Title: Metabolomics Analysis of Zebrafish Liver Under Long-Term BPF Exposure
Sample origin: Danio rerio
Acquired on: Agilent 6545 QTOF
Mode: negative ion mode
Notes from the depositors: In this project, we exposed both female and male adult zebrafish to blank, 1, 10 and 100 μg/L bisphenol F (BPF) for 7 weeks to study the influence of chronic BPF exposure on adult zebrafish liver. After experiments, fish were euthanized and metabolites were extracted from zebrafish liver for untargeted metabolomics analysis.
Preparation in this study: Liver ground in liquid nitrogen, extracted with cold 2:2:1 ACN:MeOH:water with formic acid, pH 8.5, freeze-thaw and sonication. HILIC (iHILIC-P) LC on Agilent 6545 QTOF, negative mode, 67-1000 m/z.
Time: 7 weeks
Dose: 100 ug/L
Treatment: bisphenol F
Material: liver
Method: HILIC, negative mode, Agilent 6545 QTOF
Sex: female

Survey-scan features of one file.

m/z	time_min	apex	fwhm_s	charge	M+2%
610.4	1.26	1.6e3	5	-	-
114.9	1.26	1.5e3	12	-	-
608.3	1.26	1.2e3	4	-	-
237.1	1.26	9.1e2	10	-	-
547.3	1.26	7.4e2	5	-	-
500.3	1.26	6.9e2	4	-	-
352.3	1.26	5.9e2	20	-	-
481.2	1.26	5.7e2	5	-	-
556.3	1.28	2.9e5	4	1	2
582.3	1.28	6.5e4	4	1	-
580.3	1.28	1.9e4	4	1	-
540.3	1.28	1.6e4	4	1	-
452.3	1.28	8.1e3	4	1	-
409.2	1.28	6.3e3	4	-	-
602.3	1.28	4.5e3	4	1	-
566.3	1.28	3.7e3	5	-	-
478.3	1.28	3.2e3	5	-	-
242.1	1.28	2.6e3	5	-	-
570.3	1.28	2.6e3	4	1	-
134.0	1.28	1.9e3	4	-	-
435.2	1.28	1.7e3	5	-	-
564.3	1.28	1.2e3	4	-	-
213.1	1.28	9.1e2	3	-	-
75.0	1.28	7.8e2	43	-	-
91.0	1.29	1.6e4	44	1	-
103.0	1.29	7.0e3	5	-	-
514.3	1.29	3.1e3	4	-	-
228.0	1.29	1.5e3	4	-	-
101.1	1.29	1.4e3	4	-	-
238.1	1.29	1.1e3	5	-	-
120.1	1.29	9.2e2	4	-	-
123.9	1.29	8.7e2	19	-	-
87.0	1.29	6.1e2	27	-	-
560.9	1.33	5.5e2	20	-	-
184.1	1.33	5.4e2	10	-	-
89.0	1.33	5.3e2	7	-	-
125.9	1.33	5.1e2	23	-	-
215.1	1.33	5.1e2	8	-	-
173.1	1.33	4.7e2	10	-	-
169.1	1.34	1.3e3	12	-	-
